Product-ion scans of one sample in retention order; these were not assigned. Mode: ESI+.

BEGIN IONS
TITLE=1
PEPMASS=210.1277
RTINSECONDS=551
210.1288 999
149.0121 471
186.1224 226
107.0847 102
95.0869 90
131.0020 88
163.1458 73
165.1082 73
116.0068 63
170.0358 63
END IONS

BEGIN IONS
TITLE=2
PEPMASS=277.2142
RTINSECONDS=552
277.2161 999
223.0510 139
93.0710 126
151.0639 126
152.9501 122
210.1250 110
121.0973 105
253.8817 97
166.0820 84
207.1792 80
END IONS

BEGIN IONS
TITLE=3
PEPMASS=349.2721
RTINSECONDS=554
349.2729 999
264.2679 309
184.0730 209
124.9998 200
331.2847 193
331.2116 146
343.2924 116
327.1583 112
265.2799 91
86.0942 89
END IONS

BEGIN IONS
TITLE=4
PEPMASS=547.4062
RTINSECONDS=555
311.1910 999
547.4068 534
329.1983 408
140.0675 240
184.0757 206
545.3950 206
312.1899 168
527.9894 156
272.9107 145
330.2054 145
END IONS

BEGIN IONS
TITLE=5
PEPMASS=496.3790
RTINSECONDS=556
496.3758 999
494.3580 390
323.3513 152
453.3307 143
322.3476 142
478.3586 108
184.0731 70
494.3069 65
454.3454 59
479.3723 58
END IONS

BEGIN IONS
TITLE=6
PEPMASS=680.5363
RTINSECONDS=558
353.2671 999
350.2589 169
354.2705 137
515.3975 122
515.9007 77
350.7606 65
516.4023 30
331.2160 29
231.1444 24
351.2614 22
END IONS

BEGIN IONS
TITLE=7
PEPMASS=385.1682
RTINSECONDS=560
385.1674 999
383.1638 799
189.0053 714
251.0621 385
239.0415 380
219.0364 328
167.0016 285
186.9843 285
130.9984 281
140.9851 266
END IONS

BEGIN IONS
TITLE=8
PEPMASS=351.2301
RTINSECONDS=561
351.2296 999
184.0725 500
264.2690 208
343.2864 174
331.2143 161
349.2730 110
343.7830 77
256.2574 54
340.2441 45
265.2764 45
END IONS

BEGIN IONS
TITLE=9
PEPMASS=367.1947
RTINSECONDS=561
367.1957 999
365.1393 260
209.0500 129
267.2661 76
132.1040 74
254.0620 74
265.2571 74
324.3260 74
303.0404 72
344.2160 68
END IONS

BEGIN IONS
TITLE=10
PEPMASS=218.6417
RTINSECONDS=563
207.1323 999
167.0224 596
131.0010 392
216.1403 214
149.0139 188
109.1009 180
217.1020 118
95.0869 107
109.0871 102
153.9347 94
END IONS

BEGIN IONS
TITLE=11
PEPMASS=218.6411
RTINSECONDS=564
207.1312 999
167.0229 431
149.0128 295
217.1057 197
216.1373 184
83.0851 149
166.9997 117
203.1428 117
207.0957 117
109.1039 111
END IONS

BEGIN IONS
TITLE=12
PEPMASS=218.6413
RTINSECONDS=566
207.1341 999
167.0264 233
149.0105 187
125.1339 121
194.9633 108
82.0712 105
167.1413 105
208.1404 95
135.1030 79
217.1016 79
END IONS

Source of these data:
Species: Mus musculus
Instrument: Bruker impact HD (Q-TOF)
Preparation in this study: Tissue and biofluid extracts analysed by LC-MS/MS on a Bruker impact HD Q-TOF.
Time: embryonic day 17.5
Material: maternal small intestine
Treatment: saline (vehicle control)
Project: Maternal and fetal metabolites during MIA (mouse) E17.5
Tags: Microbiome, pregnancy, fetomaternal
